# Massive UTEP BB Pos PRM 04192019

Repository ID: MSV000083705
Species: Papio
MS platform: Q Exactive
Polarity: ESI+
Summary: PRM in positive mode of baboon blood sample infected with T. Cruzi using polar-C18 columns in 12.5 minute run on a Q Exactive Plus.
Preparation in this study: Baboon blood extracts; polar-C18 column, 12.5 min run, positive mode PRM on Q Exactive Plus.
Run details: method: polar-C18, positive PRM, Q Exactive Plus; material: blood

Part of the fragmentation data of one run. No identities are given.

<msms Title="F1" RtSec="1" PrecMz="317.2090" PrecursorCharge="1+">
<mz_array>72.9376 196.8589 206.8873 208.8830 224.8977 226.8933 234.8817 252.8490 267.8261 270.8588 282.8125 285.8364 294.8681 296.8283 300.8226 306.8117 307.8105 312.8226</mz_array>
<intensity_array>25 24 55 66 27 34 25 34 24 30 28 29 26 28 25 100 30 46</intensity_array>
</msms>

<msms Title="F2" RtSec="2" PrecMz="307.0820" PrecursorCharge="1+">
<mz_array>57.9355 70.0778 72.9378 113.8699 113.9638 180.8877 182.8885 197.8750 197.8909 199.8909 208.8825 235.8936 237.8707 255.8805 264.8716 265.8712 278.8983 283.8759</mz_array>
<intensity_array>61 14 14 17 17 19 17 13 18 30 31 14 16 100 15 14 18 46</intensity_array>
</msms>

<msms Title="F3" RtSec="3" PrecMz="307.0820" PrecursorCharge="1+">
<mz_array>55.9353 57.9356 70.0809 72.9377 84.9602 113.8700 113.9640 182.8883 197.8740 197.8915 199.8908 208.8828 217.9018 237.8706 255.8812 265.8710 278.8984 283.8757</mz_array>
<intensity_array>9 70 14 9 10 12 10 12 7 10 25 21 13 7 100 12 22 59</intensity_array>
</msms>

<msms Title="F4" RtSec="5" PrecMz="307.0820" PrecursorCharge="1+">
<mz_array>55.9351 57.9355 70.0777 70.0813 72.9378 180.8883 182.8875 197.8743 197.8912 199.8909 208.8826 226.8935 255.8814 264.8731 265.8701 266.8719 278.8981 283.8742</mz_array>
<intensity_array>11 68 12 17 8 13 22 10 11 29 21 13 100 9 7 8 11 55</intensity_array>
</msms>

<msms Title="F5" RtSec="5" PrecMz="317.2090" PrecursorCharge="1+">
<mz_array>55.9349 65.9830 72.9377 84.9599 113.9642 174.8997 208.8833 250.8778 263.8492 265.8657 266.8729 276.8570 281.8606 283.8763 293.8594 294.8667 299.8722 306.8114</mz_array>
<intensity_array>9 6 9 14 7 11 22 12 8 12 42 8 62 10 100 30 8 7</intensity_array>
</msms>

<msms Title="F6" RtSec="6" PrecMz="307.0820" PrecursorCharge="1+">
<mz_array>57.9355 70.0818 84.9602 95.0855 113.8698 180.8882 182.8889 197.8746 197.8912 199.8909 208.8827 217.9025 226.8938 236.8772 237.8709 255.8809 278.8965 283.8755</mz_array>
<intensity_array>72 24 11 8 10 9 12 24 11 32 14 12 9 8 12 100 14 70</intensity_array>
</msms>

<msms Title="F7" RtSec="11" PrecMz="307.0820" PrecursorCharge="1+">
<mz_array>55.9353 57.9355 70.0783 70.0820 84.9603 93.0697 113.8699 182.8883 197.8910 199.8907 208.8829 209.8856 217.9012 226.8936 255.8811 265.8730 278.8982 283.8757</mz_array>
<intensity_array>6 76 12 14 9 6 6 22 11 34 11 7 11 7 100 7 12 50</intensity_array>
</msms>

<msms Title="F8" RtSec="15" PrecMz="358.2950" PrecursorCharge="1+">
<mz_array>164.9203 222.8788 232.9076 290.8660</mz_array>
<intensity_array>100 27 10 8</intensity_array>
</msms>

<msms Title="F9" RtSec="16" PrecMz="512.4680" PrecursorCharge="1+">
<mz_array>80.9483 82.9453 134.0189 135.0029 164.9203 166.9151 180.8944 182.8912 191.0402 208.8908 222.8789 240.8506 248.8819 258.8185 280.8368 306.8513 308.8461 376.8347</mz_array>
<intensity_array>73 60 8 9 100 12 34 10 15 9 11 7 8 12 10 18 25 20</intensity_array>
</msms>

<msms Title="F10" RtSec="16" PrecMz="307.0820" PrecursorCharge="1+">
<mz_array>70.0824 80.9482 132.0030 132.9871 134.0187 164.9202 173.0291 180.8942 191.0402 191.0762 238.8528 248.8815</mz_array>
<intensity_array>1 2 2 2 2 100 1 41 25 5 14 2</intensity_array>
</msms>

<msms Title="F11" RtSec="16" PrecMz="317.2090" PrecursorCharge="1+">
<mz_array>80.9483 82.9453 134.0185 138.9063 140.9033 180.8945 191.0402 191.0762 196.8655 198.8620 200.8589 256.8205 258.8172</mz_array>
<intensity_array>100 65 1 2 4 3 12 2 2 9 4 2 3</intensity_array>
</msms>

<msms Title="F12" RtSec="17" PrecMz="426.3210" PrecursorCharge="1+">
<mz_array>80.9484 96.9223 120.0031 134.0189 135.0029 140.0681 164.9204 166.9159 180.8945 182.8920 191.0402 191.0757 192.0432 222.8790 232.9094 240.8505 290.8663 300.8950</mz_array>
<intensity_array>13 8 5 27 17 3 100 3 24 8 46 10 3 22 20 10 22 5</intensity_array>
</msms>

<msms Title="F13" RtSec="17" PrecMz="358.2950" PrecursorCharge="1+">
<mz_array>80.9484 96.9222 164.9204 180.8938 182.8917 222.8789 232.9082 290.8663</mz_array>
<intensity_array>4 10 100 6 2 35 13 11</intensity_array>
</msms>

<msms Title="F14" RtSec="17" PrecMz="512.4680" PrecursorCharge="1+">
<mz_array>80.9483 82.9453 90.9770 96.9221 135.0026 140.9033 160.0342 164.9201 198.8619 200.8591 208.8909 216.9229 222.8795 258.8175 266.8490 268.8463 280.8375 338.7966</mz_array>
<intensity_array>100 85 6 30 7 6 15 40 11 7 14 6 11 18 7 9 10 7</intensity_array>
</msms>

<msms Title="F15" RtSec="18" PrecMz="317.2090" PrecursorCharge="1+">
<mz_array>62.9824 80.9483 82.9454 134.0188 135.0031 138.9062 140.9034 154.9690 180.8945 191.0402 191.0757 198.8620 200.8589 200.9743 212.9720 258.8174 258.9330 280.9618</mz_array>
<intensity_array>7 100 66 3 3 2 4 13 4 25 2 10 5 3 6 4 3 6</intensity_array>
</msms>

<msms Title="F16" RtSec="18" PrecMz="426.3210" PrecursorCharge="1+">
<mz_array>74.0969 80.9483 82.9452 96.9221 134.0189 135.0028 140.0681 164.9203 174.0137 191.0401 192.9613 222.8797 232.9098 250.9198 252.9166 290.8657 308.8782 310.8752</mz_array>
<intensity_array>2 19 5 3 4 100 15 13 4 6 4 2 2 9 7 3 5 7</intensity_array>
</msms>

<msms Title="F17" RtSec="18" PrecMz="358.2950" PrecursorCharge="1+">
<mz_array>62.9824 80.9483 96.9222 120.0033 135.0029 136.0475 140.0680 162.0499 164.0294 164.9204 174.0137 222.8790 231.9721 232.9090 245.0743 289.9305 290.8661 299.9593</mz_array>
<intensity_array>3 19 26 3 24 4 5 3 3 100 23 32 5 11 9 4 10 3</intensity_array>
</msms>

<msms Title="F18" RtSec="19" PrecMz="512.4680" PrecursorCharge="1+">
<mz_array>80.9483 82.9454 90.9770 96.9222 135.0028 150.9767 160.0343 162.0499 164.9202 176.0656 208.8901 216.9225 250.9199 258.8178 260.9486 270.9776 308.8781 318.9067</mz_array>
<intensity_array>33 18 4 8 100 9 5 5 17 5 3 5 4 4 15 10 3 3</intensity_array>
</msms>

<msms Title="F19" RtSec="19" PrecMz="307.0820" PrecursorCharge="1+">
<mz_array>62.9825 74.0970 75.1003 118.0864 130.0974 132.0035 132.9871 134.0190 135.0029 140.0681 141.0717 162.9971 164.9202 180.8942 181.0082 191.0403 191.0762 238.8529</mz_array>
<intensity_array>4 12 8 5 3 4 4 7 100 85 49 4 18 21 10 58 10 8</intensity_array>
</msms>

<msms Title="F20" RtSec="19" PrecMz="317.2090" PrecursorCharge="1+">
<mz_array>62.9824 80.9483 82.9454 134.0187 135.0027 137.0071 140.9033 144.1020 154.9689 173.0300 180.8942 191.0402 191.0762 198.8622 200.8591 212.9729 258.8177 280.9616</mz_array>
<intensity_array>5 100 67 5 9 4 3 3 8 3 6 52 6 9 5 3 4 3</intensity_array>
</msms>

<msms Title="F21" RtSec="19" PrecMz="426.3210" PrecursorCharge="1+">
<mz_array>74.0970 80.9484 82.9454 96.9222 134.0190 135.0029 136.0064 140.0681 164.9204 174.0134 191.0402 192.9615 222.8789 250.9200 252.9172 290.8665 308.8782 310.8756</mz_array>
<intensity_array>2 16 4 4 3 100 2 11 12 2 6 4 2 7 6 3 4 6</intensity_array>
</msms>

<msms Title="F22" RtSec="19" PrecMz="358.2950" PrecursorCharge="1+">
<mz_array>80.9483 96.9221 120.0033 134.0189 135.0029 140.0684 162.0496 164.0292 164.9204 174.0137 184.9798 222.8791 231.9720 232.9095 242.9389 245.0746 247.0158 290.8662</mz_array>
<intensity_array>14 34 7 3 36 4 4 5 100 12 8 32 3 12 5 9 4 10</intensity_array>
</msms>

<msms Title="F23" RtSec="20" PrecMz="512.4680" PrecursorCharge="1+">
<mz_array>80.9483 82.9453 90.9770 96.9221 98.9193 135.0028 150.9765 160.0342 162.0500 164.9202 176.0654 208.8902 216.9223 219.0832 222.8794 258.8169 260.9487 270.9773</mz_array>
<intensity_array>55 38 5 20 6 100 13 16 13 35 8 5 5 6 6 7 15 11</intensity_array>
</msms>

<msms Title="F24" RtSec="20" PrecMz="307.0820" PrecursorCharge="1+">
<mz_array>62.9824 80.9484 104.9925 132.0029 132.9870 134.0192 135.0029 140.0683 141.0718 164.9201 173.0294 180.8943 181.0083 187.9731 191.0402 191.0764 219.9451 238.8527</mz_array>
<intensity_array>4 7 3 6 3 5 18 10 7 20 5 12 6 3 100 13 3 4</intensity_array>
</msms>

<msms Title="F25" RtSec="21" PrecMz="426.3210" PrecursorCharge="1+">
<mz_array>62.9823 80.9483 82.9453 134.0185 135.0028 136.0063 164.9200 180.8943 191.0401 191.0760 192.0237 192.0431 192.9615 250.9201 252.9170 308.8772 310.8747</mz_array>
<intensity_array>2 24 7 5 100 3 5 2 22 3 2 3 5 10 7 3 7</intensity_array>
</msms>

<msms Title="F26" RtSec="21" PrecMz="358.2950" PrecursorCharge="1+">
<mz_array>62.9824 80.9483 82.9453 104.9929 136.0480 164.9203 174.0137 180.8935 181.0082 184.9794 191.0403 197.1000 222.8793 232.9076 239.1102 240.8497 242.9384 341.1410</mz_array>
<intensity_array>13 68 13 5 6 100 22 31 19 33 7 12 27 6 11 6 21 6</intensity_array>
</msms>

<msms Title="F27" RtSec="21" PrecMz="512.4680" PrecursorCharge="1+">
<mz_array>62.9825 80.9483 82.9454 96.9221 98.9194 160.0345 162.0133 162.0499 164.0292 164.9201 176.0659 220.0666 222.8786 244.8697 276.9339 280.8373 338.1176 338.7966</mz_array>
<intensity_array>5 17 7 17 8 9 4 16 8 100 11 5 27 4 5 20 4 13</intensity_array>
</msms>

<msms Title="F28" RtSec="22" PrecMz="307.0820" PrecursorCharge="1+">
<mz_array>62.9823 80.9483 82.9450 132.0032 135.0029 140.0681 141.0716 164.9200 173.0294 180.8945 181.0078 186.9114 191.0402 191.0765 219.9439 238.8529</mz_array>
<intensity_array>3 7 1 3 3 7 4 100 2 15 4 2 39 6 2 5</intensity_array>
</msms>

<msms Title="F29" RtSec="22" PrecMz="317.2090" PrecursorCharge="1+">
<mz_array>62.9824 80.9483 82.9453 138.9063 140.9034 152.0818 154.9690 191.0402 196.8653 198.0869 198.8620 200.8590 200.9740 212.9716 256.8204 258.8172 258.9324 280.9615</mz_array>
<intensity_array>3 100 66 2 4 2 5 5 2 1 11 5 2 1 2 4 2 2</intensity_array>
</msms>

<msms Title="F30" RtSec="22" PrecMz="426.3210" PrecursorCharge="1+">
<mz_array>62.9824 80.9483 82.9453 134.0188 135.0028 136.0063 162.0488 164.9200 180.8942 191.0402 192.0252 192.9621 194.9576 250.9193 252.9167 306.8511 308.8776 310.8757</mz_array>
<intensity_array>3 24 6 3 100 3 1 18 5 14 2 4 1 9 7 5 5 7</intensity_array>
</msms>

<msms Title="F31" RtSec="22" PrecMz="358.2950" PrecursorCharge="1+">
<mz_array>62.9824 80.9483 82.9452 120.0033 135.0026 136.0483 164.9202 174.0135 180.8937 181.0080 182.8913 184.9791 222.8787 232.9079 240.8492 242.9384 245.0753 290.8664</mz_array>
<intensity_array>8 32 3 3 2 4 100 4 29 3 10 15 27 9 11 4 3 3</intensity_array>
</msms>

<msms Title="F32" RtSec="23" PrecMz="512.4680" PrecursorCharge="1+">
<mz_array>62.9824 80.9484 82.9453 96.9221 98.9195 135.0030 162.0137 162.0500 164.9202 176.0658 222.8786 224.8756 276.9336 280.8374 282.8343 336.8899 338.7962 396.7552</mz_array>
<intensity_array>4 12 5 11 4 5 4 9 100 7 27 6 6 17 3 5 11 3</intensity_array>
</msms>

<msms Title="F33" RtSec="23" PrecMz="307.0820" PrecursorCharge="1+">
<mz_array>62.9823 80.9483 132.0028 135.0026 140.0684 141.0722 164.9201 180.8941 181.0078 191.0401 191.0765 238.8526</mz_array>
<intensity_array>1 3 1 5 3 2 100 13 2 16 3 4</intensity_array>
</msms>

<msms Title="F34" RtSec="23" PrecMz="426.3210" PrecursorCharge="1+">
<mz_array>62.9824 80.9483 82.9453 134.0190 135.0028 136.0062 164.9201 180.8941 191.0403 192.9614 198.8615 240.8496 250.9194 252.9167 306.8514 308.8472 308.8778 310.8750</mz_array>
<intensity_array>2 19 6 2 100 2 20 5 7 5 1 2 9 5 6 1 4 7</intensity_array>
</msms>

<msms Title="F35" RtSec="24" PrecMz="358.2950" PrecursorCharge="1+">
<mz_array>80.9483 82.9454 135.0027 164.9203 174.0139 180.8938 181.0083 182.8921 184.8886 184.9797 189.0726 222.8789 232.9086 240.8490 242.9389 245.0750 290.8661 341.1414</mz_array>
<intensity_array>21 2 13 100 6 17 2 5 2 9 3 27 11 5 5 2 8 2</intensity_array>
</msms>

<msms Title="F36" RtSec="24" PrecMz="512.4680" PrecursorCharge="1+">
<mz_array>62.9824 80.9483 82.9455 96.9221 135.0028 162.0500 164.9202 166.9155 176.0653 222.8785 224.8755 276.9338 280.8372 282.8338 334.8916 336.8884 338.7967 394.8482</mz_array>
<intensity_array>4 8 5 6 5 8 100 5 6 17 6 9 13 3 4 5 8 3</intensity_array>
</msms>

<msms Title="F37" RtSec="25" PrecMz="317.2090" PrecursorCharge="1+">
<mz_array>62.9824 80.9483 82.9453 140.9032 152.0818 154.9690 158.9638 164.9194 180.8938 191.0401 198.0873 198.8619 200.8594 200.9742 212.9724 258.8179 258.9334 280.9619</mz_array>
<intensity_array>9 100 65 4 6 15 5 8 4 8 4 9 5 11 5 4 9 8</intensity_array>
</msms>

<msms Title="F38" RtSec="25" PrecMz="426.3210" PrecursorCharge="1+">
<mz_array>62.9822 80.9483 82.9453 135.0028 164.9201 166.9156 180.8940 191.0402 192.9613 232.9089 240.8503 250.9196 252.9175 306.8182 306.8513 308.8782 310.8744 367.9751</mz_array>
<intensity_array>4 22 6 100 100 2 12 9 7 2 2 8 4 2 43 2 7 2</intensity_array>
</msms>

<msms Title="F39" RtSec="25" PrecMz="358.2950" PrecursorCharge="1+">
<mz_array>62.9826 80.9483 135.0026 136.0486 164.9203 166.9166 174.0129 180.8941 182.8918 184.9798 189.0730 222.8792 232.9081 240.8490 242.8456 242.9386 290.8664 298.9607</mz_array>
<intensity_array>2 12 11 2 100 2 2 13 2 5 5 24 9 4 2 4 8 2</intensity_array>
</msms>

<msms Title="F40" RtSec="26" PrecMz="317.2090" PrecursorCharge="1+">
<mz_array>62.9824 80.9483 82.9454 144.9782 152.0815 154.9690 164.9200 172.9736 180.8942 191.0396 194.9614 198.0868 200.9747 212.9719 238.9513 244.9955 258.9797 280.9617</mz_array>
<intensity_array>26 34 22 6 7 100 19 6 6 6 13 6 6 37 13 6 12 51</intensity_array>
</msms>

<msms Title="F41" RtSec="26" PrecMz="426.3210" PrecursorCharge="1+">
<mz_array>62.9825 80.9483 135.0027 154.9692 162.0502 164.9203 177.0236 180.8946 222.8779 306.8514 320.3152 367.9761</mz_array>
<intensity_array>3 5 15 4 1 100 1 1 1 50 1 1</intensity_array>
</msms>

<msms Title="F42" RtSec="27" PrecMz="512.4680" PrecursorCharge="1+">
<mz_array>55.9578 62.9824 80.9484 84.0812 154.9685 162.0503 164.9203 166.9149 169.9862 174.0141 176.0658 180.8945 218.0757 248.0844 306.8513 338.1176 356.8709 510.5623</mz_array>
<intensity_array>2 5 3 3 3 4 100 3 2 4 27 3 2 2 3 5 2 2</intensity_array>
</msms>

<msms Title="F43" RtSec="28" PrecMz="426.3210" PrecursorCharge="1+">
<mz_array>62.9824 80.9484 85.0291 86.0969 95.0610 120.0562 135.0026 153.9908 154.9694 164.9202 176.0652 222.8782 226.0443 258.0719 306.8512 327.9512 367.9758</mz_array>
<intensity_array>2 3 1 3 1 1 2 1 2 100 4 2 5 1 41 11 12</intensity_array>
</msms>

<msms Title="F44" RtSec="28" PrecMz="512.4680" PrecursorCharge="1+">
<mz_array>62.9824 69.9214 74.0719 80.9676 86.0971 91.0738 164.9203 176.0657 177.0698 188.8917 230.0684 234.0241 248.0850 306.8510 338.1185 385.7544 421.9535 461.9896</mz_array>
<intensity_array>3 2 2 2 3 2 100 88 3 2 2 9 13 4 36 2 18 3</intensity_array>
</msms>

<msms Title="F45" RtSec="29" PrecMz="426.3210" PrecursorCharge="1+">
<mz_array>62.9822 80.9485 86.0967 102.0377 104.1072 118.0868 132.1017 142.9389 164.9203 176.0657 214.8678 226.0465 306.8514 327.9156 327.9518 345.9638 367.9769 374.8802</mz_array>
<intensity_array>1 3 5 1 1 2 1 1 100 3 5 2 52 2 22 3 3 2</intensity_array>
</msms>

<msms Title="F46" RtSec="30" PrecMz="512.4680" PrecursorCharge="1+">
<mz_array>62.9825 90.0364 164.9204 166.9172 176.0656 177.0688 234.0246 248.0846 306.8516 338.1181 339.3798 396.0789 421.9557 461.9962 493.3228</mz_array>
<intensity_array>3 2 100 2 68 2 4 14 3 25 3 3 15 3 3</intensity_array>
</msms>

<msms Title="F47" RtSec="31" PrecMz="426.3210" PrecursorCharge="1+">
<mz_array>80.9482 86.0969 132.1014 164.9203 176.0652 214.8682 230.2427 306.8513 308.8485 327.9514 345.9619</mz_array>
<intensity_array>4 2 2 100 1 6 1 57 1 17 2</intensity_array>
</msms>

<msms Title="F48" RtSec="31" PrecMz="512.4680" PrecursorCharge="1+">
<mz_array>104.1076 164.9204 166.9147 175.1198 176.0661 216.2769 269.1501 303.8019 306.8504 338.1175 421.9526</mz_array>
<intensity_array>4 100 3 3 35 3 3 3 6 14 19</intensity_array>
</msms>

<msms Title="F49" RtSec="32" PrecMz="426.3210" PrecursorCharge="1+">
<mz_array>80.9487 86.0969 118.0854 164.9204 166.9166 214.8678 306.0000 306.8513 327.9521 340.8260 345.9643</mz_array>
<intensity_array>1 2 1 100 1 2 1 62 15 1 1</intensity_array>
</msms>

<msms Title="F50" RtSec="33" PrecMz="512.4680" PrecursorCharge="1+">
<mz_array>57.0821 86.0972 101.8815 164.9202 176.0657 184.0725 304.9290 306.8513</mz_array>
<intensity_array>4 8 5 100 11 10 5 12</intensity_array>
</msms>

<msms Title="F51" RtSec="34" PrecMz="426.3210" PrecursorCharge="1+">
<mz_array>64.8869 86.0969 94.9570 104.9117 110.0715 164.9204 184.0733 214.8690 262.8849 306.8512 327.9523 328.9501 395.9166 405.2657 408.1852</mz_array>
<intensity_array>1 1 1 1 2 100 1 2 1 66 12 1 2 2 1</intensity_array>
</msms>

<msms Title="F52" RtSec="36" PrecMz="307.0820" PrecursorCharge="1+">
<mz_array>70.0656 70.0815 84.0812 118.0865 131.0014 132.9576 142.9383 149.0122 164.9204 175.0234 261.0643</mz_array>
<intensity_array>1 4 1 2 1 1 9 1 100 2 2</intensity_array>
</msms>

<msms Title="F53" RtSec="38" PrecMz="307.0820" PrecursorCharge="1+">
<mz_array>51.0160 62.9825 70.0658 70.0808 84.0811 130.0504 142.9384 146.1114 164.9204 189.7734 213.7768 261.0624</mz_array>
<intensity_array>2 2 3 6 2 2 23 2 100 1 2 2</intensity_array>
</msms>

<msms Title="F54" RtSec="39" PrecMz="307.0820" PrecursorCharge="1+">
<mz_array>70.0658 70.0827 81.0703 92.0505 116.0704 120.0805 142.9387 164.9204 169.9539 188.0691 220.2453</mz_array>
<intensity_array>11 12 3 2 3 3 40 100 3 4 2</intensity_array>
</msms>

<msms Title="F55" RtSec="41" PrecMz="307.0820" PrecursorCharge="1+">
<mz_array>50.0554 69.0344 70.0657 84.9603 116.0707 142.9383 164.9202 188.0689 209.0593 226.9715 283.8597</mz_array>
<intensity_array>2 3 13 2 4 37 100 2 3 3 3</intensity_array>
</msms>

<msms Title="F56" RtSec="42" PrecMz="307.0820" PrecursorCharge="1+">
<mz_array>51.0732 53.9111 55.0548 70.0657 70.0828 73.9336 81.0705 97.9319 114.0553 142.9389 164.9203 180.8892 182.9962 226.9726 261.1209</mz_array>
<intensity_array>2 2 2 18 12 3 3 3 3 20 100 2 2 5 3</intensity_array>
</msms>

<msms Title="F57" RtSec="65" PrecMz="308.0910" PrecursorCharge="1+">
<mz_array>70.0372 70.0405 80.0977 113.9641 135.0676 148.9759 154.9356 187.0296 234.9408 248.9416 261.9729 274.9051</mz_array>
<intensity_array>100 54 43 44 66 39 40 39 38 65 65 45</intensity_array>
</msms>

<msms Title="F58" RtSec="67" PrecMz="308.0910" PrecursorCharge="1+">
<mz_array>70.0399 113.9630 135.0677 148.9769 164.0455 173.7927 189.9126 196.9849 261.9716 263.1863 290.9500 301.8669</mz_array>
<intensity_array>100 19 30 33 32 16 16 18 68 21 42 17</intensity_array>
</msms>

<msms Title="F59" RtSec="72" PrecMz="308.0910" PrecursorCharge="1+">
<mz_array>65.9088 70.0366 70.0405 81.0338 90.9406 95.0858 135.0675 137.0458 164.0463 248.9390 261.9712 290.9511</mz_array>
<intensity_array>14 27 61 16 16 20 58 18 14 18 100 23</intensity_array>
</msms>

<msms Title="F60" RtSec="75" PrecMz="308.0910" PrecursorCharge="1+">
<mz_array>65.0577 70.0372 70.0408 86.0973 108.1222 132.0522 135.0679 148.9411 177.0867 248.9400 257.8069 261.9721 290.1255 290.1583 290.9512 298.9748</mz_array>
<intensity_array>14 33 49 18 18 19 100 17 15 20 15 85 16 30 31 19</intensity_array>
</msms>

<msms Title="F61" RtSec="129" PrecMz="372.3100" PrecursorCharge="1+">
<mz_array>64.0631 64.9345 74.8999 95.0604 96.8843 105.0338 110.0714 206.2347 249.1585 276.1722 294.1809 308.1971</mz_array>
<intensity_array>11 11 11 20 10 23 59 11 100 22 57 14</intensity_array>
</msms>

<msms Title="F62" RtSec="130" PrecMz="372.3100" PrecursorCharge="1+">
<mz_array>63.9436 66.0399 95.0609 110.0715 126.9465 171.8998 249.1597 249.2438 276.1698 279.1695 294.1813 340.1868 347.2289</mz_array>
<intensity_array>6 6 11 36 6 7 100 6 37 9 53 27 6</intensity_array>
</msms>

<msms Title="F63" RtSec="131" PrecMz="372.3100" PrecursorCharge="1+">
<mz_array>51.9675 95.0609 105.0335 110.0713 120.0548 120.0686 221.2385 241.9442 249.1593 276.1704 276.8595 294.1814 322.1751 326.2080 340.1865</mz_array>
<intensity_array>5 26 8 34 7 6 6 6 100 45 6 59 13 12 12</intensity_array>
</msms>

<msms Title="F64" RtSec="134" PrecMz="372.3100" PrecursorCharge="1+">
<mz_array>95.0607 110.0715 216.7722 249.1595 251.9953 276.1701 294.1803 326.2085 340.1858 354.2032</mz_array>
<intensity_array>39 54 7 100 10 48 68 17 17 13</intensity_array>
</msms>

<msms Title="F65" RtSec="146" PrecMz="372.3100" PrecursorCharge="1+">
<mz_array>91.0545 110.0714 116.9665 144.0807 190.0346 191.0179 216.0137 241.0324 242.0294 259.0440 260.0394 283.0551 300.0704 301.0665 327.0450 344.0613 345.0552 354.2009</mz_array>
<intensity_array>48 25 24 67 17 23 13 6 20 19 100 16 8 83 30 7 59 7</intensity_array>
</msms>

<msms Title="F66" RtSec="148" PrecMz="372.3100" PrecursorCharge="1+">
<mz_array>91.0545 110.0715 116.9661 144.0806 190.0341 191.0185 216.0136 234.0234 242.0293 259.0437 260.0393 283.0545 300.0699 301.0661 327.0450 344.0612 345.0561 354.2025</mz_array>
<intensity_array>40 25 20 57 17 23 12 10 21 15 100 17 12 71 24 10 48 5</intensity_array>
</msms>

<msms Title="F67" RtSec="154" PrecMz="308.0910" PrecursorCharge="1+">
<mz_array>57.0341 67.0550 70.0656 81.0703 84.0808 85.0290 91.0550 95.0607 159.0650 163.9578</mz_array>
<intensity_array>36 36 36 48 31 32 29 100 26 28</intensity_array>
</msms>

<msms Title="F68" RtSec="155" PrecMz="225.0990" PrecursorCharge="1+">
<mz_array>67.0549 81.0705 93.0703 95.0859 141.0112 142.0728 143.0810 153.0652 160.0840 170.0671 171.0757 179.0433 180.0468 190.0317 196.9043 201.9741 207.0572 208.0416</mz_array>
<intensity_array>5 6 4 4 5 15 55 10 4 8 28 7 56 5 4 4 15 100</intensity_array>
</msms>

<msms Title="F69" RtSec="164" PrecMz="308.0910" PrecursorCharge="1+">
<mz_array>95.0608 110.0714 120.0555 133.0634 134.0713 146.0711 150.0662 160.0867 181.0175 192.0773 199.0277 216.1492 244.1442 246.1592 262.1547 262.9891 264.1703 290.1494</mz_array>
<intensity_array>9 6 13 47 13 24 6 6 4 4 6 24 100 12 41 5 9 49</intensity_array>
</msms>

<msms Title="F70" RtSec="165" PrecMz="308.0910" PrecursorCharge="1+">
<mz_array>95.0608 110.0715 120.0558 122.0712 133.0634 134.0712 146.0711 147.0789 158.0708 160.0865 174.1026 192.0768 216.1492 244.1441 246.1592 262.1548 264.1702 290.1495</mz_array>
<intensity_array>9 5 11 5 46 15 24 3 4 6 5 4 22 100 9 47 11 56</intensity_array>
</msms>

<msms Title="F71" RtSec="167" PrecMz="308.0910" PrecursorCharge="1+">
<mz_array>70.0400 95.0606 110.0715 120.0557 133.0633 134.0713 146.0716 150.0662 181.0174 199.0280 216.1491 226.1343 244.1442 246.1603 262.1550 262.9894 264.1700 290.1492</mz_array>
<intensity_array>9 15 5 12 43 17 22 4 11 13 20 4 100 12 54 8 8 54</intensity_array>
</msms>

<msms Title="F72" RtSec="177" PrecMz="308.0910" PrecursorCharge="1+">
<mz_array>56.9655 67.0549 71.0617 72.0871 84.0811 86.0965 95.0607 136.0482 163.0071 165.9939 181.0172 184.0049 184.0735 189.8396 195.0990 199.0276 262.9892 281.0005</mz_array>
<intensity_array>7 2 2 2 7 3 3 100 2 4 16 2 3 2 24 11 12 3</intensity_array>
</msms>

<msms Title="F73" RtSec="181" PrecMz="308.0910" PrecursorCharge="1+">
<mz_array>70.0383 70.0419 70.0658 72.0817 107.0502 136.0481 160.0873 165.9937 181.0175 184.0051 184.0738 195.0992 199.0276 244.9806 262.9896 264.1499 281.0015 290.1495</mz_array>
<intensity_array>5 6 4 3 3 100 4 3 11 4 5 27 12 5 16 4 4 4</intensity_array>
</msms>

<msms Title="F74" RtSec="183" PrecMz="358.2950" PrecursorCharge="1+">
<mz_array>55.0548 67.0548 84.0813 89.0600 91.0549 104.1069 110.0715 114.0661 115.8845 141.0280 143.0322 184.0738 267.1183 277.0988 295.1101 340.1400 341.1176</mz_array>
<intensity_array>44 44 62 89 51 57 48 60 42 41 77 76 52 52 51 65 100</intensity_array>
</msms>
